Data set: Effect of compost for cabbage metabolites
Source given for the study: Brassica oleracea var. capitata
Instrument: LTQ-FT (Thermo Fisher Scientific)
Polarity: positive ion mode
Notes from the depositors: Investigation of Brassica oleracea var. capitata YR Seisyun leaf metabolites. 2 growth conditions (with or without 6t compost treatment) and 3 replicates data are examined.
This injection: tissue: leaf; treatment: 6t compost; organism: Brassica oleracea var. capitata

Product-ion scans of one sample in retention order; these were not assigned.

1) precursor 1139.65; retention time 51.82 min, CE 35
1081.55: 10000;
1121.62: 4048;
1053.64: 385;
1010.50: 370;
1111.64: 254;
1082.60: 194;
879.40: 108

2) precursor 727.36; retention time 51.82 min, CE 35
681.72: 10000;
641.48: 5635;
708.44: 4460;
709.06: 2764;
504.32: 2744;
676.74: 2295;
555.02: 2133;
477.60: 2092;
481.48: 2053;
614.61: 2002;
699.56: 1874;
348.11: 1774;
537.56: 1771;
459.24: 1519;
615.77: 1497;
372.26: 1444;
368.41: 1367;
380.36: 1365;
515.22: 1356;
579.43: 1239;
408.45: 1157;
691.63: 1015;
613.94: 948;
505.22: 928;
711.68: 925;
427.23: 914;
487.51: 884;
485.46: 878

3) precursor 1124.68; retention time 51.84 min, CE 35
1065.65: 10000;
1066.67: 8906;
1106.65: 2357;
1105.67: 2339;
994.62: 779;
995.61: 743;
1095.63: 344;
1038.79: 338;
1096.71: 318;
863.59: 305;
1037.68: 266;
898.64: 165;
864.50: 149;
1061.72: 142;
948.53: 141;
1062.68: 137;
1067.61: 128;
881.59: 113;
899.46: 112;
966.59: 111;
949.73: 103

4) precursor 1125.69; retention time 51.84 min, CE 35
1066.70: 10000;
1067.64: 8555;
1106.61: 2908;
1107.68: 2446;
1066.06: 2114;
995.59: 809;
996.56: 596;
1096.68: 433;
1039.66: 387;
1038.75: 317;
1097.76: 279;
864.51: 229;
899.64: 228;
1062.55: 159;
1063.67: 148;
900.70: 145;
1068.62: 134;
949.66: 131;
865.52: 103;
994.50: 100

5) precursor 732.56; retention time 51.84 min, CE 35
570.57: 10000;
569.96: 2477;
714.56: 1249;
521.27: 1172;
552.41: 1118;
620.63: 950;
451.45: 846;
453.38: 634;
715.33: 549;
588.73: 533;
250.90: 365;
591.51: 352;
551.41: 332;
273.30: 323;
479.48: 293;
410.40: 283;
448.30: 276;
599.41: 254;
671.10: 236;
707.39: 231;
534.24: 231;
341.14: 215;
713.11: 210;
355.01: 171;
674.28: 169;
433.50: 168;
622.41: 154;
434.50: 146

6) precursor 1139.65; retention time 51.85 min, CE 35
1081.61: 10000;
1121.63: 3762;
1053.58: 417;
1010.60: 374;
1111.80: 251;
914.56: 156;
1082.65: 128

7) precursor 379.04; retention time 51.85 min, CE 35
310.97: 10000;
310.03: 3618

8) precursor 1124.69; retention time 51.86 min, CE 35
1065.70: 10000;
1066.64: 9722;
1106.71: 2281;
1105.71: 2249;
995.61: 734;
994.58: 711;
1095.67: 386;
1038.67: 384;
1096.76: 369;
1037.70: 325;
864.57: 199;
898.50: 192;
1062.76: 181;
863.49: 172;
899.48: 172;
1067.67: 150;
1061.81: 147;
881.62: 129;
948.63: 126;
949.61: 106

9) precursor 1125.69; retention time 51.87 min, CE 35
1067.68: 10000;
1066.81: 6523;
1107.64: 3210;
1106.68: 952;
1065.88: 838;
996.74: 652;
995.72: 485;
1097.74: 428;
1039.76: 402;
1038.70: 257;
865.54: 255;
1096.59: 140;
864.48: 128;
995.03: 102

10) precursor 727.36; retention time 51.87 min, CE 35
681.54: 10000;
615.46: 4492;
614.40: 3115;
641.24: 2869;
367.32: 1942;
465.24: 1936;
664.26: 1842;
693.96: 1683;
317.01: 1512;
595.31: 1437;
404.63: 1359;
709.70: 1357;
596.55: 1298;
597.58: 1219;
301.37: 1198;
425.19: 1178;
613.50: 1163;
537.73: 1157;
371.31: 1152;
658.28: 1137;
498.66: 1123;
708.33: 1035;
699.52: 995;
295.95: 992;
451.34: 986;
697.68: 982;
455.47: 934;
497.08: 914

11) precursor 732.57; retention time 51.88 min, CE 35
570.40: 10000;
620.32: 1984;
714.48: 1428;
521.42: 1255;
552.38: 1220;
611.27: 748;
453.43: 690;
410.10: 689;
723.75: 571;
707.32: 569;
447.20: 494;
658.33: 436;
451.34: 428;
319.05: 403;
520.31: 401;
668.30: 367;
438.25: 363;
548.10: 359;
554.22: 318;
592.96: 276;
698.17: 273;
622.35: 267;
476.99: 266;
306.62: 257;
398.44: 243;
604.15: 224;
710.04: 223;
506.19: 209

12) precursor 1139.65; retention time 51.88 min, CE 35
1081.61: 10000;
1121.65: 4419;
1080.98: 954;
1010.49: 524;
1111.65: 370;
1053.72: 267;
914.48: 206;
1082.46: 193
